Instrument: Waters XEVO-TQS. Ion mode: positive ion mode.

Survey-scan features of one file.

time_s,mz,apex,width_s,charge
419,99.039,3.9e7,15,-
419,98.975,3.7e7,15,-
419,99.103,3.6e7,16,-
419,98.783,3.5e7,14,-
419,99.167,3.4e7,15,-
419,98.655,2.9e7,16,-
420,98.911,3.5e7,15,-
420,98.719,3.4e7,14,-
420,99.231,3.1e7,15,-
420,98.591,2.5e7,16,-
420,98.526,2.3e7,15,-
420,99.295,2.3e7,15,-
421,98.847,3.5e7,15,-
489,59.139,3.6e7,146,-
492,58.883,3.5e7,128,-
496,58.947,3.5e7,147,-
501,58.819,3.6e7,133,-
501,59.203,3.4e7,122,-
501,58.755,3.1e7,142,-
501,58.691,2.9e7,120,-
501,59.267,2.8e7,137,-
501,59.331,2.5e7,111,-
502,59.075,3.4e7,136,-
512,59.011,3.5e7,151,-
513,58.627,2.5e7,127,-
536,325.153,2.3e7,155,-
540,157.893,1.3e8,418,-
541,158.021,1.3e8,421,-
541,325.281,2.4e7,136,-
543,158.085,1.3e8,420,-
543,157.957,1.3e8,424,-
543,158.149,1.3e8,420,-
547,157.957,1.3e8,424,-
548,158.149,1.3e8,420,-
549,158.021,1.3e8,421,-
549,158.085,1.3e8,420,-
549,325.217,2.4e7,174,-
550,158.213,1.3e8,420,-
552,158.277,1.3e8,418,-
554,158.149,1.3e8,420,-
555,158.021,1.3e8,421,-
555,157.829,1.3e8,416,-
556,158.213,1.3e8,420,-
557,325.089,2.4e7,145,-
557,325.345,2.3e7,152,-
558,157.957,1.3e8,424,-
559,158.085,1.3e8,420,-
561,158.021,1.3e8,421,-
561,158.149,1.3e8,420,-
561,157.829,1.3e8,416,-
563,278.986,2.3e7,585,-
565,158.021,1.3e8,421,-
565,157.957,1.3e8,424,-
565,158.213,1.3e8,420,-
565,158.149,1.3e8,420,-
566,157.893,1.3e8,418,-
569,158.213,1.3e8,420,-
569,158.085,1.3e8,420,-
569,158.277,1.3e8,418,-
569,157.829,1.3e8,416,-
572,157.957,1.3e8,424,-
572,158.149,1.3e8,420,-
575,158.213,1.3e8,420,-
575,158.277,1.3e8,418,-
579,157.957,1.3e8,424,-
579,158.149,1.3e8,420,-
579,158.085,1.3e8,420,-
579,158.213,1.3e8,420,-
579,157.893,1.3e8,418,-
584,157.957,1.3e8,424,-
584,158.213,1.3e8,420,-
584,157.893,1.3e8,418,-
587,158.021,1.3e8,421,-
588,139.001,2.3e7,44,-
589,157.957,1.3e8,424,-
589,158.149,1.3e8,420,-
589,158.277,1.3e8,418,-
589,157.765,1.3e8,414,-
589,424.975,4.3e7,14,-
589,425.231,4.0e7,16,-
589,425.167,3.7e7,16,-
589,424.911,3.7e7,16,-
589,425.423,3.5e7,16,-
589,425.487,3.2e7,15,-
589,129.203,2.6e7,16,-
589,129.139,2.5e7,15,-
589,129.075,2.4e7,14,-
589,128.883,2.3e7,14,-
589,138.937,2.3e7,34,-
589,129.267,2.3e7,14,-
590,157.829,1.3e8,416,-
590,425.039,4.2e7,14,-
590,425.295,4.1e7,15,-
590,425.103,4.1e7,13,-
590,424.783,3.8e7,14,-
590,398.916,3.4e7,17,-
590,424.847,3.4e7,16,-
590,421.197,3.3e7,13,-
590,421.005,3.0e7,14,-
590,420.941,3.0e7,15,-
590,425.551,2.9e7,15,-
590,299.284,2.9e7,15,-
590,299.348,2.8e7,12,-
590,420.877,2.8e7,15,-
590,421.390,2.8e7,15,-
590,298.900,2.7e7,15,-
590,298.836,2.7e7,15,-
590,129.011,2.7e7,17,-
590,399.620,2.5e7,13,-
590,138.809,2.4e7,28,-
592,158.213,1.3e8,420,-
592,399.236,4.1e7,16,-
592,399.108,3.9e7,17,-
592,398.980,3.8e7,14,-
592,425.359,3.8e7,16,-
592,421.325,3.3e7,15,-
592,421.261,3.1e7,14,-
592,421.133,3.0e7,18,-
592,424.719,2.8e7,15,-
592,421.454,2.7e7,15,-
592,398.724,2.5e7,15,-
592,420.813,2.5e7,14,-
592,199.006,2.4e7,19,-
593,399.428,3.9e7,14,-
593,398.852,3.6e7,15,-
593,398.788,3.2e7,14,-
593,299.156,3.1e7,17,-
593,299.220,3.0e7,17,-
593,399.556,2.9e7,15,-
593,298.964,2.6e7,16,-
593,298.772,2.4e7,14,-
593,299.412,2.4e7,17,-
594,399.044,4.3e7,16,-
594,399.172,4.2e7,14,-
594,399.300,4.2e7,16,-
594,399.364,3.8e7,16,-
594,299.028,3.3e7,16,-
594,421.069,2.7e7,17,-
594,421.518,2.5e7,16,-
595,299.092,3.0e7,16,-
597,399.492,3.3e7,16,-
598,157.957,1.3e8,424,-
598,158.085,1.3e8,420,-
598,157.893,1.3e8,418,-
599,158.021,1.3e8,421,-
601,158.213,1.3e8,420,-
601,158.149,1.3e8,420,-
601,157.765,1.3e8,414,-
603,158.277,1.3e8,418,-
606,157.957,1.3e8,424,-
606,158.213,1.3e8,420,-
607,158.085,1.3e8,420,-
607,158.149,1.3e8,420,-
607,158.277,1.3e8,418,-
607,157.893,1.3e8,418,-
608,157.829,1.3e8,416,-
609,158.021,1.3e8,421,-
609,278.922,2.3e7,582,-
615,158.021,1.3e8,421,-
615,157.957,1.3e8,424,-
615,157.893,1.3e8,418,-
617,158.213,1.3e8,420,-
618,158.277,1.3e8,418,-
618,301.461,2.4e7,15,-
619,158.085,1.3e8,420,-
619,158.149,1.3e8,420,-
619,157.893,1.3e8,418,-
619,301.077,3.0e7,19,-
619,301.205,2.9e7,20,-
619,301.141,2.9e7,19,-
619,300.949,2.8e7,21,-
619,301.269,2.8e7,15,-
619,301.013,2.8e7,18,-
619,95.068,2.8e7,63,-
619,300.885,2.6e7,16,-
619,301.333,2.5e7,18,-
619,300.821,2.5e7,18,-
619,301.397,2.3e7,15,-
619,80.786,2.3e7,40,-
620,157.829,1.3e8,416,-
620,95.196,3.2e7,35,-
620,95.004,2.9e7,42,-
620,94.876,2.8e7,42,-
620,95.324,2.5e7,55,-
621,95.260,2.7e7,77,-
622,240.309,1.3e8,36,-
622,95.132,3.2e7,34,-
622,94.812,2.6e7,53,-
623,240.373,1.3e8,35,-
623,240.437,1.3e8,34,-
623,239.861,1.3e8,33,-
623,240.501,1.3e8,32,-
623,240.245,1.3e8,36,-
623,240.181,1.3e8,37,-
623,240.117,1.3e8,37,-
623,240.053,1.3e8,37,-
623,239.989,1.3e8,36,-
623,239.925,1.3e8,35,-
623,158.213,1.3e8,420,-
623,94.940,2.9e7,43,-
623,94.748,2.5e7,76,-
624,239.797,1.3e8,32,-
624,240.565,1.3e8,30,-
625,241.014,6.5e7,24,-
625,241.462,5.6e7,24,-
626,239.733,1.3e8,28,-
626,240.629,1.3e8,26,-
626,240.693,1.0e8,23,-
626,240.757,8.2e7,22,-
626,241.398,6.4e7,23,-
626,240.885,6.2e7,23,-
626,241.334,6.1e7,24,-
626,241.590,4.2e7,23,-
627,158.021,1.3e8,421,-
627,158.085,1.3e8,420,-
627,158.213,1.3e8,420,-
627,157.893,1.3e8,418,-
627,239.669,8.4e7,22,-
627,343.018,4.9e7,23,-
627,343.338,4.9e7,23,-
627,343.402,4.6e7,23,-
627,342.826,3.2e7,26,-
627,343.658,2.9e7,22,-
628,157.957,1.3e8,424,-
628,158.149,1.3e8,420,-
628,158.277,1.3e8,418,-
628,241.206,7.4e7,23,-
628,241.078,7.2e7,24,-
628,241.142,7.0e7,23,-
628,343.146,5.0e7,25,-
628,343.210,5.0e7,22,-
628,343.274,5.0e7,26,-
628,343.466,4.9e7,22,-
628,342.954,4.4e7,24,-
628,343.530,4.3e7,23,-
628,343.594,4.0e7,21,-
628,342.762,2.3e7,30,-
629,241.270,6.7e7,23,-
629,240.821,6.7e7,22,-
629,240.950,6.4e7,23,-
629,343.082,5.7e7,22,-
629,241.526,5.5e7,23,-
629,342.890,4.0e7,24,-
629,241.654,2.5e7,24,-
630,279.114,2.5e7,581,-
631,157.893,1.3e8,418,-
632,158.213,1.3e8,420,-
633,158.021,1.3e8,421,-
633,157.957,1.3e8,424,-
634,158.085,1.3e8,420,-
634,157.829,1.3e8,416,-
634,157.765,1.3e8,414,-
638,528.121,2.3e7,270,-
639,158.021,1.3e8,421,-
639,158.085,1.3e8,420,-
641,158.149,1.3e8,420,-
641,158.213,1.3e8,420,-
643,158.277,1.3e8,418,-
643,157.765,1.3e8,414,-
643,157.893,1.3e8,418,-
647,528.313,2.5e7,236,-
648,158.021,1.3e8,421,-
648,157.957,1.3e8,424,-
648,413.578,2.9e7,53,-
649,528.185,2.4e7,270,-
652,157.829,1.3e8,416,-
652,214.054,3.8e7,543,-
652,412.874,3.3e7,52,-
653,158.085,1.3e8,420,-
653,157.957,1.3e8,424,-
653,158.149,1.3e8,420,-
653,413.322,4.5e7,48,-
653,413.258,4.4e7,52,-
653,412.938,4.4e7,50,-
653,413.066,4.2e7,52,-
653,413.450,3.9e7,50,-
653,413.642,2.7e7,57,-
653,412.746,2.6e7,53,-
654,158.213,1.3e8,420,-
655,157.893,1.3e8,418,-
655,413.514,3.3e7,51,-
656,413.386,4.4e7,46,-
656,413.130,4.3e7,53,-
656,413.194,4.1e7,52,-
656,412.810,3.3e7,47,-
657,158.021,1.3e8,421,-
657,413.002,3.9e7,54,-
658,157.957,1.3e8,424,-
659,157.829,1.3e8,416,-
659,157.893,1.3e8,418,-
660,528.249,2.4e7,207,-
660,528.377,2.4e7,239,-
661,158.149,1.3e8,420,-
663,157.957,1.3e8,424,-
663,158.213,1.3e8,420,-
665,158.277,1.3e8,418,-
666,157.893,1.3e8,418,-
668,158.085,1.3e8,420,-
668,157.957,1.3e8,424,-
668,158.341,1.3e8,411,-
668,498.349,2.5e7,116,-
670,157.829,1.3e8,416,-
671,157.765,1.3e8,414,-
672,157.893,1.3e8,418,-
673,498.221,2.4e7,121,-
675,158.213,1.3e8,420,-
676,158.085,1.3e8,420,-
676,157.957,1.3e8,424,-
676,158.149,1.3e8,420,-
676,158.277,1.3e8,418,-
676,498.285,2.8e7,100,-
676,498.413,2.7e7,115,-
677,158.021,1.3e8,421,-
677,157.765,1.3e8,414,-
677,498.157,2.7e7,115,-
678,157.829,1.3e8,416,-
680,158.085,1.3e8,420,-
680,157.957,1.3e8,424,-
681,158.149,1.3e8,420,-
681,158.277,1.3e8,418,-
682,157.893,1.3e8,418,-
686,534.075,2.7e7,19,-
686,534.331,2.7e7,20,-
686,534.267,2.5e7,18,-
686,534.203,2.5e7,23,-
686,534.011,2.4e7,15,-
687,534.395,2.5e7,21,-
687,534.139,2.4e7,20,-
688,158.149,1.3e8,420,-
689,214.247,4.1e7,546,-
689,630.238,3.3e7,519,-
694,158.085,1.3e8,420,-
694,157.957,1.3e8,424,-
694,158.149,1.3e8,420,-
695,157.893,1.3e8,418,-
695,158.021,1.3e8,421,-
695,158.213,1.3e8,420,-
697,214.183,3.9e7,548,-
699,158.277,1.3e8,418,-
699,630.046,2.6e7,505,-
702,158.149,1.3e8,420,-
702,301.205,4.5e7,15,-
702,301.269,4.5e7,14,-
702,301.141,4.2e7,15,-
702,301.013,4.1e7,18,-
702,300.949,4.0e7,16,-
702,301.333,3.9e7,16,-
702,163.016,3.8e7,17,-
702,163.208,3.6e7,16,-
702,162.760,3.4e7,22,-
702,162.696,3.3e7,18,-
702,301.397,3.3e7,15,-
702,300.757,3.2e7,18,-
702,300.693,3.0e7,19,-
702,301.461,2.8e7,17,-
702,149.824,2.8e7,18,-
702,149.888,2.7e7,20,-
702,149.760,2.4e7,26,-
703,149.248,1.3e8,16,-
703,148.991,1.3e8,19,-
703,157.829,1.3e8,416,-
703,149.184,1.3e8,17,-
703,149.120,1.3e8,19,-
703,149.055,1.3e8,18,-
703,148.543,1.3e8,14,-
703,148.607,1.3e8,16,-
703,148.671,1.3e8,17,-
703,148.799,1.3e8,18,-
703,148.735,1.3e8,18,-
703,148.927,1.3e8,19,-
703,148.863,1.3e8,19,-
703,149.312,1.3e8,15,-
703,149.376,1.0e8,15,-
703,148.479,9.3e7,15,-
703,149.440,6.1e7,14,-
703,120.941,5.2e7,16,-
703,121.070,4.8e7,19,-
703,121.198,4.8e7,16,-
703,121.262,4.5e7,16,-
703,120.749,4.4e7,15,-
703,120.685,4.2e7,12,-
703,120.621,3.9e7,18,-
703,121.326,3.7e7,16,-
703,301.077,3.7e7,18,-
703,163.080,3.6e7,24,-
703,300.885,3.6e7,17,-
703,300.821,3.6e7,16,-
703,163.272,3.3e7,17,-
703,149.952,2.5e7,16,-
703,150.272,2.5e7,17,-
703,150.208,2.4e7,15,-
703,150.016,2.4e7,18,-
704,121.134,5.3e7,12,-
704,121.005,5.3e7,15,-
704,120.877,4.9e7,16,-
704,162.952,3.5e7,17,-
704,162.824,3.3e7,17,-
704,149.504,3.2e7,17,-
704,120.557,2.8e7,20,-
704,150.080,2.4e7,20,-
